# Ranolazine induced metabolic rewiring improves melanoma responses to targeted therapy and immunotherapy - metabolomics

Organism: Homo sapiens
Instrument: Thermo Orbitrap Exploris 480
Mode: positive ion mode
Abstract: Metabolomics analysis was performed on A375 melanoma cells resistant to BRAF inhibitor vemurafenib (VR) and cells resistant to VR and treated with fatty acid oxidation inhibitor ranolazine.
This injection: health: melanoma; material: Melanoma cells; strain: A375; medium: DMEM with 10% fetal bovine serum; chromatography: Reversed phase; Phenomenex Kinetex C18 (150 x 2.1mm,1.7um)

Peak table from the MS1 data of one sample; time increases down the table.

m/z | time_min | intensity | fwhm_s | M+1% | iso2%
169.046 | 0.59 | 3.4e5 | 2 | - | -
97.552 | 0.59 | 2.8e5 | 2 | - | -
97.053 | 0.59 | 2.6e5 | 2 | - | -
233.618 | 0.59 | 2.3e5 | 2 | - | -
111.010 | 0.59 | 2.3e5 | 2 | - | -
71.529 | 0.59 | 2.2e5 | 2 | - | -
84.038 | 0.59 | 2.2e5 | 2 | - | -
250.960 | 0.59 | 1.9e5 | 2 | - | -
156.051 | 0.59 | 1.6e5 | 2 | - | -
124.041 | 0.59 | 1.6e5 | 2 | - | -
82.040 | 0.59 | 1.5e5 | 2 | - | -
242.623 | 0.59 | 1.5e5 | 2 | - | -
103.053 | 0.59 | 1.4e5 | 2 | - | -
168.051 | 0.59 | 1.1e5 | 2 | - | -
103.050 | 0.59 | 9.9e4 | 3 | - | -
168.025 | 0.59 | 9.3e4 | 2 | - | -
92.040 | 0.59 | 9.2e4 | 1 | - | -
195.025 | 0.59 | 9.1e4 | 1 | - | -
95.546 | 0.59 | 8.5e4 | 2 | - | -
117.066 | 0.59 | 6.8e4 | 34 | - | -
144.957 | 0.59 | 6.7e4 | 2 | - | -
471.208 | 0.59 | 6.2e4 | 2 | - | -
225.987 | 0.59 | 6.0e4 | 1 | - | -
300.061 | 0.59 | 5.5e4 | 34 | - | -
103.561 | 0.59 | 5.4e4 | 1 | - | -
170.041 | 0.59 | 5.1e4 | 1 | - | -
103.542 | 0.59 | 5.0e4 | 1 | - | -
165.051 | 0.59 | 5.0e4 | 1 | - | -
203.007 | 0.59 | 4.8e4 | 1 | - | -
156.014 | 0.59 | 4.5e4 | 2 | - | -
142.035 | 0.59 | 4.5e4 | 2 | - | -
209.934 | 0.59 | 4.3e4 | 1 | - | -
251.201 | 0.59 | 4.3e4 | 20 | - | -
97.040 | 0.59 | 4.0e4 | 24 | - | -
152.036 | 0.59 | 8.7e5 | 2 | 7 | 5
242.000 | 0.59 | 4.6e5 | 2 | 26 | 27
82.014 | 0.59 | 4.5e5 | 2 | 12 | 14
265.016 | 0.59 | 3.9e5 | 1 | - | -
91.542 | 0.59 | 3.8e5 | 2 | - | -
100.025 | 0.59 | 3.3e5 | 2 | - | -
